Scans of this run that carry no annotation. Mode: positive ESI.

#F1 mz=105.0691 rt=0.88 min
103.055 197
105.070 999

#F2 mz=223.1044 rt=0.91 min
93.074 185
120.082 999
157.107 127
158.059 38
183.149 159
205.025 197
205.087 159
206.010 51

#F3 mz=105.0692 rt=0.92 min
103.053 264
105.069 999

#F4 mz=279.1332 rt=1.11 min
113.057 676
116.069 382
117.058 676
136.078 882
175.087 999
216.068 676
217.076 794
221.079 853
242.922 882
246.120 676
254.091 500
262.095 764

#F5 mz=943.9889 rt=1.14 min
505.590 208
550.916 142
640.835 241
642.303 191
654.850 133
703.213 191
731.718 158
740.807 183
768.609 191
803.334 117
833.936 108
849.199 158
943.984 999

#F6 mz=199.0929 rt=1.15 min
95.047 145
113.055 188
134.016 134
135.067 166
148.975 183
153.086 129
155.076 183
158.962 295
159.969 166
174.973 252
175.976 145
181.989 177
183.065 156
199.091 999

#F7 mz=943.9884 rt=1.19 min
157.087 87
235.101 92
248.060 110
257.112 120
482.021 87
548.921 134
551.710 143
697.793 110
710.969 101
758.723 101
822.637 101
831.618 101
852.142 110
943.993 999

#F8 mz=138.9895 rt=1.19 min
84.947 220
84.960 204
84.980 220
94.059 144
102.972 439
120.940 106
120.962 174
120.981 401
121.039 159
138.990 999

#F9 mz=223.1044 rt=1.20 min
90.979 323
92.902 192
120.081 444
121.080 373
141.959 313
166.086 999
166.123 242
168.956 222
177.105 313
178.106 293
193.117 313
198.125 252
205.041 232
205.101 272

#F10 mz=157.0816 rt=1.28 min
102.968 283
132.088 200
136.831 183
138.995 275
157.082 999

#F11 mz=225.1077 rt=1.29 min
96.007 256
105.023 239
123.121 264
127.108 239
132.082 223
141.960 215
149.089 371
151.070 314
200.973 239
203.062 248
207.961 248
208.064 281
212.985 264
225.110 999

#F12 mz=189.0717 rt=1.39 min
118.077 852
126.988 735
134.941 647
143.983 794
144.062 588
146.059 999
146.096 705
147.063 382
152.970 470
153.972 735
170.064 882

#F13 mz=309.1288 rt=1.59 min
102.052 207
145.058 128
162.085 146
166.090 189
167.092 171
179.069 122
192.031 140
193.070 177
266.928 97
293.097 73
299.904 213
309.130 999

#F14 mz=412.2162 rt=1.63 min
110.071 428
111.080 198
115.088 170
143.079 165
148.047 181
156.076 609
221.107 154
251.160 154
253.131 176
287.083 159
328.952 154
351.223 170
400.460 214
412.217 999

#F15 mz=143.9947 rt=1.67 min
84.960 459
85.966 508
99.004 409
106.963 491
109.064 377
124.977 606
125.989 426
133.981 999

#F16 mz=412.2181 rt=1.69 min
84.078 316
110.069 230
156.045 333
156.071 230
181.069 230
194.113 230
205.067 222
215.059 307
242.082 213
257.145 205
273.071 341
339.933 196
393.154 282
412.218 999

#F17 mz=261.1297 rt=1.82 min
86.097 153
159.074 144
181.044 122
191.034 99
197.011 117
202.123 108
204.956 108
208.860 117
216.085 99
217.020 112
237.075 122
243.126 99
245.043 130
261.129 999

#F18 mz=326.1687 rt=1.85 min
93.043 159
110.070 165
133.063 179
156.078 179
183.097 172
215.024 185
265.064 232
265.180 192
266.947 212
279.865 212
300.097 199
307.117 258
324.169 212
326.173 999

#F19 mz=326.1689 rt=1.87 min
95.059 144
121.039 124
156.090 96
159.089 100
164.927 124
173.074 124
196.104 152
207.143 128
208.162 108
212.059 124
220.191 112
254.082 152
267.087 100
326.169 999

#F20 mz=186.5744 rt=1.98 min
101.071 194
123.077 200
125.015 200
143.062 206
153.089 244
157.058 219
160.028 262
166.044 219
166.066 999
168.047 181
168.098 194
175.067 225
176.058 200
185.027 200

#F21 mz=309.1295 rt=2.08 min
110.068 158
117.086 197
123.045 171
153.005 171
181.060 210
204.084 145
224.073 171
227.097 151
233.054 177
264.134 217
289.128 243
290.936 164
307.127 204
309.128 999

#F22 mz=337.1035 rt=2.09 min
113.057 310
140.067 233
143.136 233
158.118 215
212.073 258
242.974 215
269.027 310
282.004 301
282.087 250
299.197 267
319.124 370
322.986 224
335.230 344
337.106 999

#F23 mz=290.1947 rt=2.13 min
85.030 276
107.078 260
138.992 195
139.026 187
144.100 203
146.052 203
165.054 227
181.062 162
223.070 349
235.001 227
255.114 195
272.149 252
272.214 203
290.197 999

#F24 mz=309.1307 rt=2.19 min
101.057 117
121.037 79
127.074 91
137.062 114
156.065 114
165.093 95
178.039 159
181.055 76
205.039 91
246.095 79
249.062 79
250.044 114
291.157 159
309.132 999

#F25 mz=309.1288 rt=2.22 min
97.101 164
161.062 212
185.067 103
198.976 115
211.166 133
216.982 200
219.017 121
234.077 164
247.067 194
265.063 133
293.135 200
295.081 115
307.190 145
309.131 999

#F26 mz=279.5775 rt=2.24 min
110.975 342
161.178 438
184.063 307
194.059 272
197.112 280
221.031 272
227.019 289
243.061 272
251.194 307
255.022 272
260.062 359
260.177 272
268.074 999
277.069 473

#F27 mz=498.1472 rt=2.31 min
153.054 348
159.077 321
174.968 293
185.081 999
209.078 440
251.105 339
251.126 798
258.139 302
268.071 358
268.123 312
283.152 440
317.084 367
417.133 302
498.144 641

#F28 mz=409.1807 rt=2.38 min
109.068 68
207.074 53
219.017 68
224.166 50
225.046 70
227.116 50
241.141 92
248.136 55
266.183 110
275.891 59
308.280 57
365.132 55
385.456 53
409.181 999

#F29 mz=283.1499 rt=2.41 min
95.082 186
121.036 166
165.090 179
185.118 218
201.006 179
207.102 199
243.015 192
243.123 186
247.070 166
249.078 186
249.178 218
259.029 166
264.901 186
283.150 999

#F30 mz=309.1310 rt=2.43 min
97.030 217
101.061 217
143.036 275
156.035 253
158.021 224
200.064 239
219.137 282
241.146 203
249.115 232
251.116 224
273.103 181
285.083 246
300.042 224
309.129 999

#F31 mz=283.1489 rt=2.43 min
101.061 230
127.074 230
136.075 207
195.135 200
208.090 238
211.036 361
213.048 215
223.132 300
227.091 184
265.141 584
277.030 223
277.100 269
278.052 192
283.149 999

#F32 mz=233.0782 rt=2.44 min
98.976 282
116.983 252
127.114 297
137.101 244
147.115 244
160.078 244
161.133 244
162.022 282
177.007 999
198.109 290
200.078 290
219.023 297
224.076 259
233.075 671

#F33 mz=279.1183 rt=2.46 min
115.078 290
120.081 350
137.102 248
139.049 213
161.098 205
215.126 205
219.123 256
229.113 273
234.062 299
241.992 282
258.081 273
270.922 350
274.831 282
279.121 999

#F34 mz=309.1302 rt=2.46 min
101.063 110
115.074 106
116.074 101
117.054 123
128.079 110
133.106 136
161.057 101
193.090 145
198.064 110
198.869 158
252.054 110
289.142 136
307.146 132
309.129 999

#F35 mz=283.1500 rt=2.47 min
134.986 68
140.072 51
167.080 54
171.008 72
209.085 49
222.232 61
231.095 58
240.112 51
253.080 89
258.033 75
264.905 61
266.137 54
281.132 49
283.151 999

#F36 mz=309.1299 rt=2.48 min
99.043 230
123.036 214
133.067 182
164.914 214
166.077 222
198.143 222
239.076 206
251.031 246
262.118 190
290.078 301
298.055 262
306.113 254
307.142 420
309.130 999

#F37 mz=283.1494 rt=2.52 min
124.086 83
172.098 101
183.135 88
189.090 86
189.126 81
196.051 88
197.059 96
205.121 88
206.072 91
227.073 103
240.155 108
251.083 108
265.140 177
283.151 999

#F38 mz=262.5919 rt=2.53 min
119.086 229
147.077 182
158.096 223
173.131 523
175.110 182
180.035 206
185.067 217
201.091 206
227.079 241
229.102 241
242.084 253
247.129 235
251.088 999
260.095 382

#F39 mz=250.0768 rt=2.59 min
98.980 143
101.059 153
107.047 163
165.024 153
175.049 188
181.116 143
187.050 148
193.063 143
201.009 153
203.038 153
217.005 178
231.019 148
233.072 163
250.077 999

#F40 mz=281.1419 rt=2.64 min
91.052 525
115.037 397
118.116 423
119.007 487
139.047 640
156.077 512
193.092 384
195.976 525
217.158 384
223.091 359
235.040 359
265.139 423
279.112 423
281.142 999

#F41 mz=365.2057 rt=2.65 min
121.139 155
143.109 238
151.114 166
158.111 155
199.101 190
216.105 214
234.122 416
235.046 214
264.082 190
297.117 184
345.102 161
349.206 161
363.200 196
365.207 999

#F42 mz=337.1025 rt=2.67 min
110.072 119
121.100 130
123.045 157
139.050 168
147.072 130
175.054 138
192.097 134
200.030 111
230.105 122
240.099 119
252.117 130
254.125 165
295.303 111
337.102 999

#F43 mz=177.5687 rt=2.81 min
111.080 999
111.103 137
111.132 143
112.080 132
113.963 122
142.017 227
147.963 164
148.977 137
157.999 180
159.039 122
159.950 180
159.970 122
166.061 201
175.063 164

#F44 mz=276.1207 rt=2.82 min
111.080 999
112.084 70
115.990 77
142.017 85
152.029 75
169.055 95
202.091 75
203.012 72
217.067 72
218.116 90
221.043 265
222.042 75
233.052 103
269.116 131

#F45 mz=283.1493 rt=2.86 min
123.040 735
128.032 183
167.072 172
172.006 193
181.048 375
215.021 172
225.110 243
225.941 208
247.153 162
262.068 162
266.112 157
270.064 203
281.039 172
283.152 999

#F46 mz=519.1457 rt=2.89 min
111.078 196
137.092 180
178.040 248
182.077 180
229.922 174
267.155 270
278.983 169
319.151 169
323.148 243
410.091 174
498.485 180
505.156 217
512.248 238
519.145 999

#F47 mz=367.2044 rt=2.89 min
113.074 252
139.046 290
174.143 328
175.050 290
175.089 320
181.046 381
198.968 259
236.135 397
257.059 236
274.111 252
335.935 336
347.204 313
350.179 275
367.205 999

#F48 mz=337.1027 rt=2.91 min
99.071 216
106.021 336
143.113 344
219.084 248
236.058 256
258.993 232
267.151 280
273.070 384
277.132 264
283.118 304
296.094 376
318.176 272
319.181 224
337.108 999

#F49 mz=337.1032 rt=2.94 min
140.112 229
170.050 229
181.044 229
210.079 220
225.154 220
237.103 229
271.092 237
278.058 245
278.966 237
301.155 237
317.215 245
320.165 245
335.161 245
337.105 999

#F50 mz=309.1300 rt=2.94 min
125.068 243
125.097 215
143.105 250
146.055 229
162.024 222
183.135 229
254.091 264
263.028 243
283.075 270
285.059 243
289.064 257
307.152 708
307.225 229
309.134 999

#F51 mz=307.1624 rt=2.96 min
99.081 789
139.046 684
144.014 710
151.067 736
161.057 789
171.109 789
181.052 736
187.123 841
247.848 789
253.140 868
257.017 999
263.743 789
278.075 868
289.138 947

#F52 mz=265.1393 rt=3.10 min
121.102 51
125.100 49
143.088 68
173.126 69
177.071 66
190.068 73
206.092 54
209.137 57
228.044 52
229.061 52
231.164 49
245.079 49
246.773 56
265.142 999

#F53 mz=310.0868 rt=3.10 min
161.060 485
171.031 456
172.987 485
174.964 412
182.061 382
214.017 426
217.091 808
221.099 441
227.055 500
235.065 397
238.131 500
252.092 397
302.146 515
308.156 999

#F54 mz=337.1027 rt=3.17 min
131.087 140
162.032 169
167.077 115
168.072 119
171.101 119
183.062 132
184.077 115
187.061 136
206.086 127
219.878 115
243.120 123
256.060 148
335.183 152
337.104 999

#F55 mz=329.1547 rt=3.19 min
84.955 80
147.075 75
209.111 75
215.036 86
247.089 112
250.038 78
254.094 101
283.096 96
292.235 91
305.120 75
310.077 75
311.131 117
312.122 96
329.157 999

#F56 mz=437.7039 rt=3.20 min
104.084 283
104.107 433
139.053 378
177.055 236
184.071 952
193.082 236
221.091 244
252.082 275
284.095 236
378.133 299
379.209 228
406.802 393
428.699 236
437.708 999

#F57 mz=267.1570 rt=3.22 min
111.082 731
151.035 707
175.049 853
177.020 658
192.075 658
202.103 756
211.062 853
215.076 756
220.907 829
226.054 658
229.053 658
249.150 780
257.115 999
258.061 902

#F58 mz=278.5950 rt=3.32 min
95.059 150
133.097 141
140.121 141
186.038 169
186.061 394
188.053 174
195.068 164
213.066 145
215.105 183
225.092 192
228.056 169
237.072 164
258.058 169
267.088 999

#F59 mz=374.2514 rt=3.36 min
86.034 97
87.045 120
99.085 120
107.082 114
135.115 120
145.051 130
171.137 188
176.121 97
205.070 97
226.894 107
275.144 117
297.173 136
335.161 123
374.255 999

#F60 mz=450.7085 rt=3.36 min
99.041 333
111.044 379
127.117 333
173.097 361
247.090 361
251.160 999
266.099 389
291.100 361
307.135 361
321.195 416
360.102 314
399.851 333
422.672 305
449.170 370

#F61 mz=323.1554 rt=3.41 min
84.958 172
115.078 172
141.094 172
163.050 218
165.083 205
203.178 179
206.164 172
266.148 212
267.016 199
268.081 199
288.056 199
305.148 179
306.970 205
323.160 999

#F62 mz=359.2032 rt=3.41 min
114.097 44
163.074 41
183.019 45
199.104 41
244.993 43
247.093 67
251.126 56
288.100 47
315.196 42
337.206 42
345.048 43
357.224 83
357.261 63
359.205 999

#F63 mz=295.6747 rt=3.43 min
76.025 434
85.028 463
95.074 420
105.072 492
162.022 434
179.050 999
180.051 434
182.058 492
185.099 521
211.083 463
244.165 449
253.209 507
255.105 434
279.128 434

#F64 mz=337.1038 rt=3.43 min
104.078 315
115.121 240
130.073 203
153.052 195
163.113 180
179.048 233
186.057 225
222.076 233
236.101 180
241.078 368
319.108 210
335.062 218
335.183 376
337.106 999

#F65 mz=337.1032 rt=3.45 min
116.026 216
167.069 210
180.110 185
200.124 172
213.028 216
221.081 178
235.890 204
262.079 274
292.157 178
320.151 223
335.146 197
335.155 178
335.186 344
337.104 999

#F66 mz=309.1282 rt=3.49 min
97.101 437
102.055 252
162.022 252
173.131 244
239.162 289
245.105 252
252.139 355
259.086 259
259.186 259
291.190 311
293.218 259
307.157 348
307.190 340
309.129 999

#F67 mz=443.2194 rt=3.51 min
144.014 55
189.033 77
226.091 106
233.081 50
234.090 47
237.109 56
310.177 46
329.056 64
329.115 999
330.118 177
331.121 52
355.118 53
441.156 81
443.221 505

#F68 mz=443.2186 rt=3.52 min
106.048 92
177.102 82
189.030 181
192.100 94
192.990 79
208.079 121
226.097 107
302.091 94
329.116 999
330.121 213
366.113 82
373.154 92
441.216 82
443.220 870

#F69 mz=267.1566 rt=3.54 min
83.085 174
109.103 125
122.029 157
144.012 141
183.040 147
203.075 195
207.097 136
207.151 201
219.075 130
233.151 141
253.089 168
256.156 136
256.780 147
267.155 999

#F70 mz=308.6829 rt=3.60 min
85.032 190
99.079 238
107.048 193
144.009 280
151.043 129
162.022 376
163.113 135
169.057 173
179.046 206
181.047 135
181.122 148
220.156 135
300.179 222
307.162 999

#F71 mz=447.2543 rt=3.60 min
130.047 301
150.065 229
182.114 251
189.028 206
239.096 301
249.175 179
272.162 173
297.144 179
331.129 714
387.217 184
405.215 173
408.112 173
445.228 424
447.256 999

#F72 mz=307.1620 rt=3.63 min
107.092 762
117.090 894
125.095 920
127.107 789
133.097 762
162.019 789
163.116 736
178.161 841
187.115 789
229.115 999
241.177 947
253.101 973
296.118 947
305.170 894

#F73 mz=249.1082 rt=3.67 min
112.071 90
159.080 122
162.050 110
175.131 98
195.065 73
202.115 110
204.087 118
205.084 114
206.988 82
228.095 151
230.076 86
230.934 147
235.023 57
249.111 999

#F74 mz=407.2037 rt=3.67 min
83.084 177
97.030 192
149.094 172
191.081 187
203.093 212
233.088 182
233.117 282
237.024 182
251.066 222
251.121 328
309.173 172
333.166 192
405.237 383
407.205 999

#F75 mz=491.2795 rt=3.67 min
157.084 153
185.091 102
190.127 106
249.006 121
266.193 110
267.157 180
299.127 161
309.085 106
325.102 102
396.303 145
425.481 114
447.249 125
449.227 149
491.285 999

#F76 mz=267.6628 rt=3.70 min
85.027 555
93.064 537
97.066 537
101.061 666
116.011 999
162.021 907
163.014 518
165.124 462
190.080 500
205.087 462
224.089 444
242.063 610
257.122 685
265.070 444

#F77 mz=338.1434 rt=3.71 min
83.046 783
121.065 810
127.074 810
147.123 891
185.151 864
224.098 999
235.133 837
235.967 702
265.148 702
270.172 702
279.160 756
282.179 918
303.193 864
327.070 702

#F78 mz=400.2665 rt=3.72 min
99.079 111
118.084 153
161.136 140
197.156 191
239.162 128
258.155 119
267.101 145
308.214 132
314.095 136
341.079 153
354.152 166
381.224 140
383.192 136
400.271 999

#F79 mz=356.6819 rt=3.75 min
97.101 357
104.105 749
151.134 268
162.021 722
179.050 874
184.071 999
242.113 277
251.103 285
258.105 437
303.165 410
311.214 294
328.656 303
339.070 277
341.192 268

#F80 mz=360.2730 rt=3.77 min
97.099 358
121.100 347
145.084 391
157.096 347
162.020 554
179.048 337
183.960 478
184.073 576
185.077 532
270.156 423
303.054 347
309.208 358
346.180 423
360.275 999

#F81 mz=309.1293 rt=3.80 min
85.025 174
99.089 209
109.101 155
117.090 191
121.063 174
139.116 221
165.104 161
173.126 161
175.138 233
188.073 185
201.125 191
211.182 191
258.097 191
309.129 999

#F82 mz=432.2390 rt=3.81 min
99.079 157
122.027 108
159.118 122
172.095 108
177.127 102
247.092 102
261.126 102
267.238 181
275.197 355
278.121 117
293.213 256
311.223 285
417.235 122
432.239 999

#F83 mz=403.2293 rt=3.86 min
125.100 130
185.083 120
193.123 123
213.113 185
219.081 103
225.103 110
243.117 222
245.105 212
305.127 113
379.124 110
385.166 147
387.194 294
401.305 154
403.230 999

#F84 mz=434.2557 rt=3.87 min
95.090 243
122.028 512
165.093 243
213.149 243
217.197 307
233.071 327
254.224 301
259.200 275
277.213 403
295.221 327
313.238 634
314.235 282
432.240 282
434.255 999

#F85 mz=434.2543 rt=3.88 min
107.047 201
184.070 485
217.196 266
240.105 260
248.965 201
251.163 225
277.138 284
277.217 301
302.139 213
336.979 230
375.809 236
417.220 213
432.237 242
434.258 999

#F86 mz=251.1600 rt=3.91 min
99.989 58
115.956 66
117.093 58
141.090 80
149.101 66
161.098 63
230.115 107
232.134 66
233.118 140
233.143 22
234.150 60
234.946 55
235.163 58
251.161 999

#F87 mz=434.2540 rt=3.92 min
95.084 724
183.124 775
187.072 899
189.118 875
238.119 899
277.176 750
287.168 899
310.182 775
337.188 849
346.993 750
379.296 724
394.146 724
396.133 999
434.256 824

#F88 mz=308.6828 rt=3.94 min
85.060 559
95.086 508
151.116 525
184.166 508
235.086 745
257.170 576
257.192 593
268.874 525
281.169 728
286.180 626
291.167 525
299.684 593
307.154 999
308.681 915

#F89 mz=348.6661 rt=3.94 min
98.986 645
129.066 624
142.033 770
170.961 666
171.117 645
179.045 666
181.050 624
195.065 999
228.902 624
234.089 916
235.090 833
259.212 749
291.118 645
330.920 791

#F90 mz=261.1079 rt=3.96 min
99.083 154
116.017 145
174.000 145
179.051 119
192.053 158
197.109 207
203.104 114
220.040 141
245.149 158
249.087 114
251.109 128
253.079 132
255.019 154
261.110 999

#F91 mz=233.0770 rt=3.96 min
110.066 210
153.086 169
153.133 140
173.081 146
197.048 146
217.108 76
223.993 175
226.971 158
227.972 111
233.078 999

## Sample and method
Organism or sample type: Homo sapiens
Instrument: maXis
Sample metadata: time: Week 5; method: reverse phase C18, positive ESI, Maxis Impact II; material: skin swab, armpit; clinical group: healthy
Study: Lululemon clothes study
Accession: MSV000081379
